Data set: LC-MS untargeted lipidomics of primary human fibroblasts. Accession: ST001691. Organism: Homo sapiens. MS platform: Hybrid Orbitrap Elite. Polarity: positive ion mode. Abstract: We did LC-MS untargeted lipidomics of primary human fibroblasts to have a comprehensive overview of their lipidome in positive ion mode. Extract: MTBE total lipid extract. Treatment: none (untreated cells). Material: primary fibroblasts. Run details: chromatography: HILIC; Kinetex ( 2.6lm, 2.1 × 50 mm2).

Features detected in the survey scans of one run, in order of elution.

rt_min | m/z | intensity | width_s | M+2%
1.89 | 530.368 | 8.4e3 | 8 | -
1.89 | 507.423 | 7.1e3 | 25 | -
1.89 | 284.207 | 6.8e3 | 8 | -
1.89 | 234.134 | 6.5e3 | 5 | -
1.89 | 299.258 | 6.1e3 | 11 | -
1.89 | 668.646 | 6.1e3 | 19 | -
1.89 | 630.421 | 5.5e3 | 5 | -
1.89 | 325.220 | 5.5e3 | 8 | -
1.89 | 325.237 | 5.0e3 | 10 | -
1.89 | 616.406 | 4.4e3 | 4 | -
1.90 | 433.331 | 7.5e3 | 21 | -
1.90 | 249.206 | 6.8e3 | 25 | -
1.90 | 502.337 | 6.1e3 | 12 | -
1.90 | 219.174 | 6.0e3 | 13 | -
1.90 | 371.279 | 5.3e3 | 23 | -
1.90 | 512.430 | 5.2e3 | 14 | -
1.90 | 470.811 | 4.9e3 | 6 | -
1.91 | 262.074 | 1.1e4 | 6 | -
1.91 | 442.316 | 5.0e3 | 11 | -
1.91 | 367.267 | 4.8e3 | 7 | -
1.91 | 902.818 | 4.4e3 | 8 | -
1.93 | 233.071 | 8.2e3 | 26 | -
1.93 | 306.300 | 6.9e3 | 12 | -
1.93 | 620.488 | 6.5e3 | 19 | -
1.93 | 878.817 | 6.3e3 | 11 | -
1.93 | 824.771 | 6.2e3 | 11 | -
1.93 | 287.077 | 5.1e3 | 23 | -
1.93 | 328.197 | 4.8e3 | 7 | -
1.94 | 928.766 | 1.0e4 | 4 | -
1.94 | 393.291 | 7.9e3 | 21 | -
1.94 | 389.269 | 6.9e3 | 8 | -
1.94 | 820.739 | 6.8e3 | 21 | -
1.94 | 368.425 | 6.5e3 | 20 | -
1.94 | 838.786 | 5.5e3 | 29 | -
1.94 | 425.364 | 5.4e3 | 11 | -
1.94 | 332.139 | 5.2e3 | 11 | -
1.94 | 276.269 | 4.3e3 | 7 | -
1.95 | 363.293 | 1.0e4 | 25 | -
1.95 | 685.203 | 6.9e3 | 10 | -
1.95 | 383.279 | 6.1e3 | 12 | -
1.95 | 640.442 | 5.7e3 | 11 | -
1.95 | 1146.337 | 5.3e3 | 25 | -
1.95 | 332.999 | 4.8e3 | 8 | -
1.95 | 644.437 | 4.7e3 | 5 | -
1.95 | 554.462 | 4.3e3 | 5 | -
1.95 | 907.259 | 4.2e3 | 5 | -
1.97 | 277.143 | 6.6e3 | 19 | -
1.97 | 834.755 | 6.3e3 | 9 | -
1.97 | 520.436 | 5.9e3 | 12 | -
1.97 | 314.233 | 5.4e3 | 5 | -
1.97 | 291.243 | 5.3e3 | 15 | -
1.97 | 501.398 | 5.2e3 | 17 | -
1.97 | 574.395 | 4.6e3 | 5 | -
1.97 | 445.408 | 4.3e3 | 13 | -
1.98 | 312.165 | 1.1e4 | 6 | -
1.98 | 528.353 | 8.4e3 | 23 | -
1.98 | 876.802 | 8.2e3 | 21 | -
1.98 | 380.337 | 8.1e3 | 74 | -
1.98 | 368.264 | 7.3e3 | 32 | -
1.98 | 334.166 | 6.8e3 | 10 | -
1.98 | 642.421 | 4.8e3 | 6 | -
2.00 | 360.113 | 1.0e4 | 5 | -
2.00 | 542.441 | 8.1e3 | 25 | -
2.00 | 582.593 | 7.0e3 | 22 | -
2.00 | 546.400 | 6.9e3 | 8 | -
2.00 | 338.150 | 6.8e3 | 16 | -
2.00 | 600.410 | 6.6e3 | 7 | -
2.00 | 472.436 | 6.4e3 | 15 | -
2.00 | 368.243 | 6.3e3 | 15 | -
2.00 | 588.408 | 5.0e3 | 13 | -
2.01 | 369.125 | 6.8e3 | 24 | -
2.01 | 225.196 | 5.6e3 | 13 | -
2.01 | 485.403 | 4.9e3 | 15 | -
2.01 | 448.350 | 3.9e3 | 7 | -
2.01 | 425.290 | 3.7e3 | 5 | -
2.02 | 330.008 | 1.0e4 | 28 | -
2.02 | 360.170 | 8.0e3 | 7 | -
2.02 | 544.421 | 6.4e3 | 20 | -
2.02 | 398.326 | 5.7e3 | 7 | -
2.02 | 294.243 | 5.7e3 | 8 | -
2.02 | 521.772 | 4.9e3 | 8 | -
2.02 | 373.220 | 4.4e3 | 7 | -
2.04 | 373.342 | 5.0e3 | 8 | -
2.04 | 394.353 | 4.1e3 | 8 | -
2.04 | 331.168 | 4.1e3 | 7 | -
2.05 | 339.160 | 9.0e3 | 13 | -
2.05 | 530.405 | 8.3e3 | 16 | -
2.05 | 373.351 | 7.8e3 | 11 | -
2.05 | 273.167 | 6.5e3 | 6 | -
2.05 | 794.724 | 5.7e3 | 16 | -
2.06 | 300.202 | 6.8e3 | 40 | -
2.06 | 281.248 | 5.6e3 | 8 | -
2.06 | 223.169 | 4.3e3 | 7 | -
2.08 | 251.000 | 8.9e3 | 34 | -
2.08 | 344.228 | 7.5e3 | 26 | -
2.08 | 458.311 | 7.3e3 | 26 | -
2.08 | 296.243 | 6.4e3 | 6 | -
2.08 | 658.510 | 6.3e3 | 12 | -
2.08 | 451.814 | 5.5e3 | 17 | -
2.08 | 980.279 | 5.1e3 | 6 | -
2.08 | 425.363 | 4.9e3 | 7 | -
2.08 | 470.420 | 4.7e3 | 15 | -
2.08 | 851.788 | 4.0e3 | 8 | -
2.09 | 458.384 | 1.1e4 | 16 | -
2.09 | 283.098 | 1.1e4 | 17 | -
2.09 | 654.458 | 8.3e3 | 29 | -
2.09 | 640.615 | 7.6e3 | 72 | -
2.09 | 207.159 | 6.3e3 | 4 | -
2.09 | 350.290 | 5.5e3 | 16 | -
2.09 | 486.415 | 5.3e3 | 16 | -
2.11 | 212.149 | 1.0e4 | 7 | -
2.11 | 205.086 | 9.3e3 | 16 | -
2.11 | 470.811 | 9.2e3 | 6 | -
2.11 | 374.063 | 8.0e3 | 30 | -
2.11 | 458.420 | 7.4e3 | 22 | -
2.11 | 384.295 | 6.0e3 | 18 | -
2.11 | 892.833 | 4.3e3 | 6 | -
2.11 | 432.332 | 4.0e3 | 9 | -
2.12 | 582.436 | 8.2e3 | 29 | -
2.12 | 227.175 | 6.2e3 | 6 | -
2.12 | 628.499 | 5.6e3 | 12 | -
2.12 | 566.570 | 5.5e3 | 12 | -
2.12 | 413.290 | 5.4e3 | 4 | -
2.12 | 237.233 | 5.1e3 | 16 | -
2.12 | 547.399 | 4.9e3 | 16 | -
2.12 | 301.141 | 3.6e3 | 5 | -
2.13 | 520.436 | 9.1e3 | 21 | -
2.13 | 600.447 | 7.8e3 | 38 | -
2.13 | 459.351 | 6.3e3 | 28 | -
2.13 | 515.413 | 5.8e3 | 15 | -
2.13 | 612.410 | 4.9e3 | 11 | -
2.15 | 268.139 | 8.2e3 | 30 | -
2.15 | 796.739 | 6.4e3 | 16 | -
2.15 | 688.521 | 6.4e3 | 42 | -
2.15 | 270.208 | 6.0e3 | 17 | -
2.15 | 314.233 | 4.9e3 | 6 | -
2.15 | 324.238 | 4.1e3 | 7 | -
2.16 | 850.786 | 9.8e3 | 26 | -
2.16 | 502.410 | 6.3e3 | 7 | -
2.16 | 325.143 | 5.5e3 | 16 | -
2.16 | 866.817 | 5.1e3 | 16 | -
2.16 | 389.345 | 4.9e3 | 7 | -
2.16 | 501.362 | 4.8e3 | 19 | -
2.17 | 408.245 | 1.2e4 | 9 | -
2.17 | 399.068 | 1.1e4 | 22 | -
2.17 | 463.317 | 1.1e4 | 21 | -
2.17 | 972.793 | 8.9e3 | 4 | -
2.17 | 457.372 | 8.1e3 | 29 | -
2.17 | 393.291 | 7.6e3 | 7 | -
2.17 | 401.066 | 6.8e3 | 5 | -
2.17 | 526.446 | 6.4e3 | 11 | -
2.17 | 808.739 | 6.1e3 | 7 | -
2.17 | 299.258 | 5.9e3 | 8 | -
2.17 | 810.755 | 5.9e3 | 12 | -
2.17 | 312.238 | 5.6e3 | 21 | -
2.17 | 546.364 | 5.5e3 | 8 | -
2.17 | 354.249 | 4.6e3 | 7 | -
2.17 | 284.207 | 3.7e3 | 6 | -
2.19 | 386.290 | 7.0e3 | 20 | -
2.19 | 620.488 | 6.9e3 | 7 | -
2.19 | 244.191 | 4.9e3 | 8 | -
2.19 | 560.379 | 4.8e3 | 17 | -
2.19 | 558.363 | 4.6e3 | 11 | -
2.19 | 644.437 | 4.0e3 | 8 | -
2.20 | 640.478 | 8.8e3 | 6 | -
2.20 | 824.771 | 7.8e3 | 19 | -
2.20 | 586.395 | 6.1e3 | 12 | -
2.20 | 360.362 | 6.0e3 | 36 | -
2.20 | 399.274 | 5.9e3 | 5 | -
2.20 | 600.410 | 5.7e3 | 27 | -
2.20 | 242.284 | 5.2e3 | 4 | -
2.20 | 557.388 | 5.1e3 | 9 | -
2.20 | 613.451 | 5.0e3 | 7 | -
2.20 | 277.143 | 4.6e3 | 7 | -
2.20 | 571.403 | 4.4e3 | 10 | -
2.20 | 387.058 | 3.3e3 | 7 | -
2.21 | 484.363 | 1.2e4 | 116 | -
2.21 | 372.274 | 8.0e3 | 24 | -
2.21 | 257.303 | 7.8e3 | 7 | -
2.21 | 513.398 | 6.2e3 | 13 | -
2.21 | 346.259 | 4.2e3 | 23 | -
2.21 | 310.222 | 3.9e3 | 6 | -
2.23 | 267.196 | 7.7e3 | 12 | -
2.23 | 612.181 | 6.9e3 | 20 | -
2.23 | 445.408 | 6.4e3 | 12 | -
2.23 | 223.217 | 6.1e3 | 12 | -
2.23 | 252.997 | 5.1e3 | 21 | -
2.23 | 538.162 | 4.9e3 | 20 | -
2.23 | 526.374 | 4.3e3 | 5 | -
2.24 | 486.342 | 1.2e4 | 40 | -
2.24 | 626.463 | 9.2e3 | 44 | -
2.24 | 825.774 | 6.6e3 | 19 | -
2.24 | 417.377 | 6.3e3 | 30 | -
2.24 | 535.838 | 5.7e3 | 7 | -
2.24 | 369.125 | 5.7e3 | 7 | -
2.24 | 378.358 | 4.8e3 | 5 | -
2.24 | 234.149 | 4.8e3 | 3 | -
2.24 | 723.531 | 4.3e3 | 7 | -
2.24 | 239.164 | 3.7e3 | 6 | -
2.26 | 385.295 | 4.7e3 | 8 | -
2.26 | 541.429 | 4.7e3 | 7 | -
2.27 | 516.353 | 7.6e3 | 63 | -
2.27 | 323.258 | 7.1e3 | 6 | -
2.27 | 501.398 | 6.6e3 | 8 | -
2.27 | 269.211 | 6.5e3 | 13 | -
2.27 | 261.149 | 5.2e3 | 14 | -
2.28 | 429.405 | 5.9e3 | 13 | -
2.28 | 429.340 | 5.4e3 | 21 | -
2.28 | 557.424 | 5.2e3 | 10 | -
2.28 | 446.311 | 5.0e3 | 9 | -
2.28 | 428.300 | 4.4e3 | 9 | -
2.28 | 394.259 | 4.0e3 | 7 | -
2.30 | 628.442 | 7.2e3 | 29 | -
2.30 | 372.223 | 5.5e3 | 5 | -
2.30 | 369.263 | 5.0e3 | 6 | -
2.30 | 628.406 | 4.2e3 | 7 | -
2.30 | 513.838 | 3.8e3 | 5 | -
2.31 | 474.379 | 6.3e3 | 26 | -
2.31 | 457.436 | 5.2e3 | 5 | -
2.31 | 224.186 | 5.1e3 | 9 | -
2.31 | 588.410 | 4.8e3 | 11 | -
2.31 | 571.440 | 4.3e3 | 12 | -
2.31 | 252.050 | 4.2e3 | 7 | -
2.31 | 513.419 | 4.2e3 | 7 | -
2.31 | 658.452 | 4.1e3 | 5 | -
2.31 | 425.363 | 4.1e3 | 7 | -
2.32 | 477.368 | 8.8e3 | 7 | -
2.32 | 438.379 | 7.3e3 | 18 | -
2.32 | 472.436 | 6.4e3 | 16 | -
2.32 | 401.345 | 6.0e3 | 6 | -
2.32 | 394.353 | 5.8e3 | 9 | -
2.32 | 363.172 | 5.6e3 | 5 | -
2.32 | 389.269 | 5.4e3 | 5 | -
2.32 | 527.413 | 5.3e3 | 3 | -
2.34 | 470.347 | 1.2e4 | 35 | -
2.34 | 231.067 | 1.2e4 | 3 | -
2.34 | 350.290 | 7.9e3 | 7 | -
2.34 | 473.366 | 7.9e3 | 40 | -
2.34 | 322.259 | 7.6e3 | 16 | -
2.34 | 344.279 | 7.3e3 | 42 | -
2.34 | 403.325 | 6.6e3 | 19 | -
2.34 | 710.519 | 5.7e3 | 6 | -
2.34 | 558.364 | 5.7e3 | 4 | -
2.34 | 338.150 | 5.6e3 | 12 | -
2.34 | 686.201 | 3.5e3 | 11 | -
2.35 | 206.243 | 1.0e4 | 9 | -
2.35 | 283.098 | 9.0e3 | 15 | -
2.35 | 834.755 | 5.5e3 | 7 | -
2.35 | 613.552 | 4.0e3 | 6 | -
2.37 | 907.260 | 6.0e3 | 27 | -
2.37 | 364.342 | 5.6e3 | 12 | -
2.37 | 470.420 | 4.7e3 | 6 | -
2.37 | 310.310 | 4.1e3 | 5 | -
2.38 | 782.724 | 7.1e3 | 5 | -
2.38 | 668.473 | 7.0e3 | 10 | -
2.38 | 610.468 | 5.4e3 | 17 | -
2.38 | 429.377 | 5.2e3 | 9 | -
2.38 | 624.483 | 4.9e3 | 8 | -
2.39 | 848.771 | 6.9e3 | 16 | -
2.39 | 356.316 | 6.1e3 | 11 | -
2.39 | 388.269 | 5.4e3 | 22 | -
2.39 | 287.077 | 4.8e3 | 8 | -
2.39 | 378.322 | 3.6e3 | 7 | -
2.41 | 554.441 | 1.1e4 | 61 | -
2.41 | 228.232 | 9.4e3 | 15 | -
2.41 | 353.252 | 9.2e3 | 61 | -
2.41 | 244.191 | 5.8e3 | 28 | -
2.41 | 389.345 | 5.3e3 | 15 | -
2.41 | 325.220 | 4.4e3 | 8 | -
2.41 | 302.233 | 4.3e3 | 13 | -
2.42 | 474.342 | 1.0e4 | 65 | -
2.42 | 295.227 | 7.9e3 | 64 | -
2.42 | 437.345 | 6.1e3 | 12 | -
2.42 | 334.166 | 6.0e3 | 6 | -
2.42 | 572.379 | 5.8e3 | 26 | -
2.42 | 626.426 | 5.7e3 | 12 | -
2.42 | 431.356 | 5.5e3 | 11 | -
2.42 | 598.395 | 5.4e3 | 5 | -
2.42 | 460.327 | 5.0e3 | 9 | -
2.42 | 372.066 | 4.9e3 | 5 | -
2.43 | 284.331 | 1.1e4 | 8 | -
2.43 | 230.190 | 9.0e3 | 7 | -
2.43 | 268.139 | 6.7e3 | 40 | -
2.43 | 413.362 | 6.4e3 | 21 | -
2.43 | 878.818 | 6.2e3 | 13 | -
2.43 | 499.382 | 5.8e3 | 5 | -
2.43 | 566.570 | 5.6e3 | 5 | -
2.43 | 373.220 | 4.4e3 | 8 | -
2.43 | 373.314 | 3.8e3 | 6 | -
2.45 | 554.405 | 9.5e3 | 28 | -
2.45 | 487.382 | 8.7e3 | 35 | -
2.45 | 670.489 | 6.1e3 | 7 | -
2.45 | 297.242 | 5.9e3 | 12 | -
2.45 | 227.175 | 5.6e3 | 10 | -
2.45 | 656.473 | 5.0e3 | 10 | -
2.45 | 904.834 | 4.1e3 | 7 | -
2.45 | 200.201 | 3.9e3 | 5 | -
2.46 | 400.097 | 8.8e3 | 34 | -
2.46 | 432.295 | 6.1e3 | 15 | -
2.46 | 374.063 | 5.4e3 | 12 | -
2.46 | 557.424 | 5.3e3 | 6 | -
2.46 | 488.394 | 5.2e3 | 10 | -
2.46 | 500.467 | 4.9e3 | 7 | -
2.46 | 495.813 | 4.5e3 | 8 | -
2.46 | 459.387 | 4.2e3 | 8 | -
2.48 | 584.452 | 1.0e4 | 38 | -
2.48 | 568.421 | 9.7e3 | 22 | -
2.48 | 284.207 | 7.9e3 | 7 | -
2.48 | 544.420 | 7.0e3 | 23 | -
2.48 | 448.350 | 6.9e3 | 16 | -
2.48 | 517.426 | 6.3e3 | 5 | -
2.48 | 299.222 | 5.9e3 | 5 | -
2.48 | 582.207 | 5.5e3 | 9 | -
2.48 | 308.279 | 5.3e3 | 10 | -
2.48 | 415.325 | 4.6e3 | 12 | -
2.48 | 400.218 | 4.5e3 | 8 | -
2.48 | 223.217 | 4.2e3 | 9 | -
2.49 | 537.165 | 9.8e3 | 19 | -
2.49 | 482.405 | 9.7e3 | 74 | -
2.49 | 399.068 | 9.4e3 | 14 | -
2.49 | 326.254 | 9.1e3 | 15 | -
2.49 | 586.431 | 8.2e3 | 52 | -
2.49 | 369.125 | 7.4e3 | 16 | -
2.49 | 207.159 | 4.3e3 | 7 | -
2.50 | 838.786 | 6.3e3 | 25 | -
2.50 | 820.739 | 5.4e3 | 10 | -
2.50 | 378.358 | 4.5e3 | 12 | -
2.50 | 613.552 | 4.3e3 | 12 | -
2.52 | 383.279 | 8.5e3 | 12 | -
2.52 | 558.436 | 7.3e3 | 5 | -
2.52 | 529.393 | 6.5e3 | 13 | -
2.52 | 425.363 | 6.1e3 | 22 | -
2.52 | 486.415 | 5.9e3 | 15 | -
2.52 | 642.421 | 5.6e3 | 5 | -
2.52 | 570.472 | 5.0e3 | 14 | -
2.53 | 906.260 | 8.5e3 | 92 | -
2.53 | 309.242 | 8.4e3 | 26 | -
2.53 | 822.755 | 8.0e3 | 36 | -
2.53 | 612.181 | 5.7e3 | 10 | -
2.53 | 555.408 | 5.7e3 | 11 | -
2.53 | 512.822 | 5.6e3 | 20 | -
2.53 | 346.259 | 5.2e3 | 10 | -
2.53 | 456.405 | 4.8e3 | 13 | -
2.54 | 696.650 | 8.9e3 | 5 | -
2.54 | 402.285 | 7.4e3 | 80 | -
2.54 | 312.238 | 5.8e3 | 7 | -
2.54 | 810.755 | 5.7e3 | 21 | -
2.54 | 541.429 | 5.7e3 | 7 | -
2.56 | 988.787 | 1.1e4 | 4 | -
2.56 | 614.426 | 8.3e3 | 26 | -
2.56 | 495.814 | 8.1e3 | 7 | -
2.56 | 685.203 | 7.4e3 | 38 | -
2.56 | 662.608 | 7.2e3 | 8 | -
2.56 | 368.243 | 7.0e3 | 16 | -
2.56 | 796.739 | 5.7e3 | 9 | -
2.56 | 368.264 | 5.4e3 | 9 | -
2.56 | 417.340 | 4.6e3 | 5 | -
2.57 | 393.291 | 9.1e3 | 41 | -
2.57 | 526.374 | 7.6e3 | 18 | -
2.57 | 611.184 | 7.0e3 | 39 | -
2.57 | 512.358 | 7.0e3 | 10 | -
2.57 | 388.269 | 6.2e3 | 12 | -
2.57 | 566.570 | 6.0e3 | 7 | -
2.57 | 431.356 | 6.0e3 | 15 | -
2.57 | 640.478 | 5.9e3 | 12 | -
2.57 | 515.377 | 5.9e3 | 9 | -
2.57 | 363.172 | 4.8e3 | 13 | -
2.57 | 313.127 | 4.7e3 | 10 | -
2.57 | 329.252 | 4.7e3 | 7 | -
2.57 | 981.279 | 3.9e3 | 7 | -
2.59 | 268.104 | 9.3e3 | 4 | -
2.59 | 668.619 | 8.6e3 | 5 | -
2.59 | 249.206 | 8.4e3 | 21 | -
2.59 | 283.175 | 6.8e3 | 34 | -
2.59 | 388.254 | 6.4e3 | 5 | -
2.59 | 442.316 | 6.1e3 | 8 | -
2.59 | 277.143 | 6.0e3 | 7 | -
2.59 | 339.253 | 5.9e3 | 5 | -
2.59 | 387.330 | 5.9e3 | 11 | -
2.59 | 710.519 | 5.4e3 | 4 | -
2.59 | 612.483 | 5.4e3 | 5 | -
2.59 | 906.849 | 5.1e3 | 6 | -
2.59 | 686.447 | 3.9e3 | 8 | -
2.60 | 528.425 | 1.1e4 | 43 | -
2.60 | 402.094 | 8.7e3 | 32 | -
2.60 | 341.268 | 7.7e3 | 10 | -
2.60 | 596.452 | 7.2e3 | 21 | -
2.60 | 500.431 | 6.4e3 | 10 | -
2.60 | 833.241 | 6.4e3 | 7 | -
2.60 | 448.290 | 5.4e3 | 6 | -
2.60 | 638.463 | 5.1e3 | 12 | -
2.60 | 445.335 | 4.7e3 | 10 | -
2.61 | 442.389 | 1.1e4 | 21 | -
2.61 | 458.420 | 7.1e3 | 9 | -
2.61 | 472.436 | 6.3e3 | 17 | -
2.61 | 270.279 | 5.2e3 | 9 | -
2.61 | 507.423 | 4.8e3 | 5 | -
2.61 | 513.398 | 4.7e3 | 16 | -
2.61 | 384.311 | 4.6e3 | 9 | -
2.61 | 316.285 | 4.0e3 | 10 | -
